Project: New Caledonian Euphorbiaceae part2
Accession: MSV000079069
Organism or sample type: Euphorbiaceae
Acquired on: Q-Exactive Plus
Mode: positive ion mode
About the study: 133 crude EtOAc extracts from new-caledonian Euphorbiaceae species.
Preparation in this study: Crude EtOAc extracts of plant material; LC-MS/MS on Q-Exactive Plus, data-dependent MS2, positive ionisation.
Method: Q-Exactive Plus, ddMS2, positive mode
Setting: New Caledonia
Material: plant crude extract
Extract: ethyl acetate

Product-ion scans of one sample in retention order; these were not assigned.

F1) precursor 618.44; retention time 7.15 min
505.385 , 32
506.389 , 14
507.401 , 27
618.441 , 100

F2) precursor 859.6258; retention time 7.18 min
86.097 , 9
226.180 , 15
375.263 , 9
392.288 , 6
446.335 , 15
492.341 , 100
493.345 , 14
505.373 , 71
506.375 , 10
517.373 , 9
557.441 , 14
601.430 , 44
602.434 , 8
619.441 , 13

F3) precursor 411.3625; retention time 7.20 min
69.071 , 45
81.071 , 61
95.086 , 100
107.086 , 47
109.102 , 72
121.102 , 61
123.117 , 41
133.102 , 39
135.117 , 56
147.117 , 35
149.133 , 49
163.148 , 43
189.164 , 40
229.195 , 58

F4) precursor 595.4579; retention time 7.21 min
67.055 , 40
81.071 , 91
83.086 , 38
93.070 , 60
95.086 , 100
105.070 , 41
107.086 , 51
109.102 , 56
121.102 , 69
131.086 , 43
133.101 , 52
135.117 , 46
145.101 , 36
211.206 , 67

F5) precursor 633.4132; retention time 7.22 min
52.958 , 6
58.074 , 6
71.891 , 6
150.198 , 6
158.983 , 5
267.164 , 6
573.415 , 9
633.418 , 100

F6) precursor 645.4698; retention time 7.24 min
533.414 , 3
599.428 , 1
645.470 , 100

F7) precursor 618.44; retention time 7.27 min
505.387 , 10
506.391 , 4
618.443 , 100

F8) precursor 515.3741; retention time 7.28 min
119.086 , 23
133.101 , 30
135.117 , 30
147.117 , 26
175.148 , 23
187.148 , 30
189.163 , 100
201.163 , 63
203.179 , 38
205.158 , 35
255.210 , 25
373.273 , 35
399.289 , 23
469.367 , 78

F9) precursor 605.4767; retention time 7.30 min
67.055 , 39
69.070 , 35
81.070 , 75
83.086 , 33
93.070 , 48
95.086 , 100
107.086 , 46
109.101 , 56
119.086 , 34
121.101 , 70
131.085 , 41
135.117 , 41
145.101 , 39
211.205 , 47

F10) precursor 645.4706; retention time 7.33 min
533.420 , 1
601.479 , 1
602.489 , 1
645.470 , 100

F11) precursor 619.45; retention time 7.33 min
64.623 , 1
507.402 , 4
619.452 , 100

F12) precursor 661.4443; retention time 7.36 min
64.059 , 36
600.430 , 100
601.439 , 94
602.446 , 9

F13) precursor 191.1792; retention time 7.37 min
55.055 , 5
69.071 , 20
81.071 , 10
83.086 , 11
93.071 , 15
95.086 , 57
97.102 , 8
107.086 , 28
109.102 , 29
121.102 , 63
123.117 , 7
135.117 , 53
149.133 , 12
191.180 , 100

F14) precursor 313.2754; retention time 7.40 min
55.055 , 9
57.035 , 27
57.071 , 100
67.055 , 13
69.071 , 16
71.087 , 66
81.071 , 21
83.087 , 20
85.102 , 46
95.087 , 38
97.102 , 9
109.102 , 17
123.118 , 7
313.276 , 10

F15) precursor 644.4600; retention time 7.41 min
64.064 , 3
531.404 , 2
532.409 , 1
533.421 , 20
599.467 , 1
601.484 , 1
617.479 , 1
644.462 , 100

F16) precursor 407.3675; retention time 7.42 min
81.070 , 57
95.086 , 100
107.086 , 54
109.101 , 71
121.101 , 56
123.117 , 37
135.117 , 38
137.132 , 48
149.133 , 54
161.132 , 38
163.148 , 46
175.148 , 37
177.164 , 38
407.368 , 67

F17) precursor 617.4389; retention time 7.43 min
505.386 , 12
506.391 , 2
617.438 , 100

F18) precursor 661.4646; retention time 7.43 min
489.391 , 10
549.410 , 6
600.432 , 5
601.443 , 100
602.446 , 16
661.464 , 73

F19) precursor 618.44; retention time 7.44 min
505.386 , 23
506.389 , 10
507.397 , 2
618.442 , 100

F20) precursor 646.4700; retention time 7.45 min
533.416 , 3
534.420 , 2
601.478 , 1
617.475 , 1
646.474 , 100

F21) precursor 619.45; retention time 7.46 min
505.385 , 1
506.389 , 2
507.400 , 9
508.407 , 1
619.452 , 100

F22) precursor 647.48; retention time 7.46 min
534.423 , 2
535.433 , 7
536.437 , 1
601.441 , 2
602.483 , 1
647.483 , 100

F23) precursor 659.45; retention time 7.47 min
599.429 , 100
600.432 , 14
659.450 , 24

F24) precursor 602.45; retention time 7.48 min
81.070 , 1
95.086 , 2
109.101 , 1
114.092 , 1
121.102 , 1
602.447 , 100

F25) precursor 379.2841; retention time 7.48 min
55.055 , 18
67.055 , 79
69.071 , 23
79.055 , 17
81.070 , 100
83.086 , 21
93.070 , 25
95.086 , 86
97.102 , 11
107.086 , 15
109.101 , 46
121.101 , 17
123.117 , 20
133.101 , 10

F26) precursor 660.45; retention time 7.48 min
599.428 , 100
600.431 , 60
601.442 , 32
660.452 , 15

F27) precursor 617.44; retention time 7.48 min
505.385 , 7
506.391 , 1
617.438 , 100

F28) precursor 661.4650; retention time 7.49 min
64.060 , 5
489.393 , 7
549.414 , 6
600.431 , 20
601.443 , 100
602.447 , 15
661.465 , 79

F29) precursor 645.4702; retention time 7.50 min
533.417 , 11
534.420 , 6
535.431 , 3
601.441 , 4
645.470 , 100

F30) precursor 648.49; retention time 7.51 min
64.022 , 1
64.026 , 2
489.392 , 1
535.433 , 20
536.437 , 11
601.444 , 9
602.447 , 13
603.456 , 1
648.489 , 100

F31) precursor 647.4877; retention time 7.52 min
64.025 , 5
64.028 , 1
534.421 , 1
535.434 , 13
536.438 , 2
601.444 , 8
602.448 , 1
647.485 , 100

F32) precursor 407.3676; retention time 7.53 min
69.071 , 43
81.070 , 57
95.086 , 98
107.086 , 44
109.102 , 100
121.101 , 48
123.117 , 44
135.117 , 42
137.133 , 41
147.117 , 35
149.133 , 36
161.133 , 32
201.164 , 39
407.368 , 49

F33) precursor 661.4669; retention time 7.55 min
600.433 , 25
601.444 , 93
602.449 , 13
661.464 , 100

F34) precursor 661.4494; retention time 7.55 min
600.433 , 29
601.444 , 100
602.447 , 15

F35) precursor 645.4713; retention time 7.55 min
64.062 , 2
533.418 , 25
534.422 , 14
535.427 , 1
645.471 , 100

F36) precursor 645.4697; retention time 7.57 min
64.021 , 2
64.025 , 2
533.417 , 20
534.422 , 2
645.469 , 100

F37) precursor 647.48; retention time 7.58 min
63.901 , 2
63.905 , 2
533.418 , 6
534.422 , 34
535.425 , 11
647.479 , 100

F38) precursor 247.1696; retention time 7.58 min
55.055 , 11
93.070 , 13
95.086 , 23
105.070 , 14
107.086 , 26
119.086 , 42
131.086 , 16
133.101 , 62
145.101 , 31
159.117 , 42
163.075 , 12
173.133 , 21
177.091 , 49
201.164 , 100

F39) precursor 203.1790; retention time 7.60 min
57.071 , 14
69.070 , 10
81.070 , 10
95.086 , 35
105.070 , 25
107.086 , 14
109.101 , 25
119.086 , 62
121.101 , 16
133.101 , 79
147.117 , 100
160.123 , 9
161.132 , 51
203.179 , 96

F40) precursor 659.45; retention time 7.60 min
599.428 , 100
600.430 , 13
659.449 , 72

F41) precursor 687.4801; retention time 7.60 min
627.459 , 100
628.463 , 15
687.480 , 78

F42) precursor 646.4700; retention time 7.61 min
63.994 , 3
533.416 , 6
534.417 , 3
601.481 , 1
646.472 , 100

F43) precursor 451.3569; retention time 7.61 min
81.070 , 58
93.070 , 50
95.086 , 100
107.086 , 74
109.101 , 47
121.101 , 53
133.101 , 46
135.117 , 72
147.117 , 46
149.132 , 93
163.148 , 84
177.164 , 50
189.164 , 47
255.211 , 53

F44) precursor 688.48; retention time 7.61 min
627.459 , 100
628.462 , 78
629.466 , 7
688.483 , 68

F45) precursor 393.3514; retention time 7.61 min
81.070 , 66
95.086 , 100
107.086 , 30
109.101 , 53
119.086 , 26
121.101 , 37
123.117 , 43
137.132 , 54
147.117 , 27
149.132 , 29
161.132 , 26
175.148 , 24
187.148 , 39
393.351 , 33

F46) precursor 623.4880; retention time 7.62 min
57.071 , 39
67.055 , 43
81.071 , 82
93.071 , 56
95.086 , 100
105.070 , 46
107.086 , 62
109.102 , 61
119.086 , 49
121.102 , 72
131.086 , 55
133.102 , 48
135.117 , 48
145.102 , 45

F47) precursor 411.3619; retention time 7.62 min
81.071 , 58
95.086 , 100
107.086 , 54
109.102 , 81
119.086 , 43
121.102 , 63
133.102 , 58
135.117 , 68
147.117 , 51
149.133 , 37
161.133 , 36
189.164 , 99
215.180 , 43
229.196 , 58

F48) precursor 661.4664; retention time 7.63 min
489.392 , 10
601.445 , 100
602.448 , 15
661.466 , 28

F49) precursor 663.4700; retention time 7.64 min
490.396 , 11
601.445 , 8
602.448 , 100
603.451 , 42
663.471 , 17

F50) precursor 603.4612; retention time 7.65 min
114.092 , 1
559.471 , 1
603.460 , 100

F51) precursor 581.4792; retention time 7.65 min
57.071 , 31
67.055 , 36
69.071 , 33
71.086 , 21
81.071 , 69
83.086 , 27
93.070 , 37
95.086 , 100
105.070 , 39
107.086 , 40
109.102 , 53
119.086 , 26
121.102 , 56
135.117 , 42

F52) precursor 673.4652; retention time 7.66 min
627.460 , 100
628.463 , 15

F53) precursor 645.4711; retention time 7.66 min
533.417 , 2
534.421 , 1
601.479 , 1
602.484 , 1
617.476 , 1
645.471 , 100

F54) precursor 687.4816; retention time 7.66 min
627.460 , 100
628.463 , 14
687.481 , 72

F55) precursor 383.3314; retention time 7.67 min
81.071 , 38
95.086 , 100
107.086 , 46
109.102 , 88
121.101 , 60
123.117 , 45
135.117 , 57
147.117 , 31
149.133 , 60
161.133 , 35
163.148 , 28
191.180 , 29
205.195 , 27
383.331 , 27

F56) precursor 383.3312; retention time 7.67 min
81.070 , 40
93.070 , 28
95.086 , 100
107.086 , 53
109.102 , 88
121.101 , 69
123.117 , 49
135.117 , 59
147.117 , 31
149.133 , 65
161.133 , 35
163.148 , 29
191.179 , 30
205.195 , 27

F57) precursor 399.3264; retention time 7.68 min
95.086 , 72
107.086 , 55
109.101 , 65
119.086 , 42
121.101 , 65
133.101 , 55
135.117 , 47
147.117 , 64
149.133 , 37
161.133 , 46
165.127 , 40
177.164 , 71
203.179 , 100
221.190 , 46

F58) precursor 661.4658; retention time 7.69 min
489.391 , 10
601.443 , 100
602.447 , 14
661.466 , 44

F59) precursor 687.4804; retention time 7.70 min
627.459 , 100
628.462 , 73
629.469 , 8
687.480 , 74

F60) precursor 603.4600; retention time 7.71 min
63.927 , 1
63.930 , 1
69.070 , 1
81.070 , 1
95.086 , 1
114.091 , 2
121.101 , 1
490.393 , 1
491.403 , 1
584.437 , 1
603.457 , 100
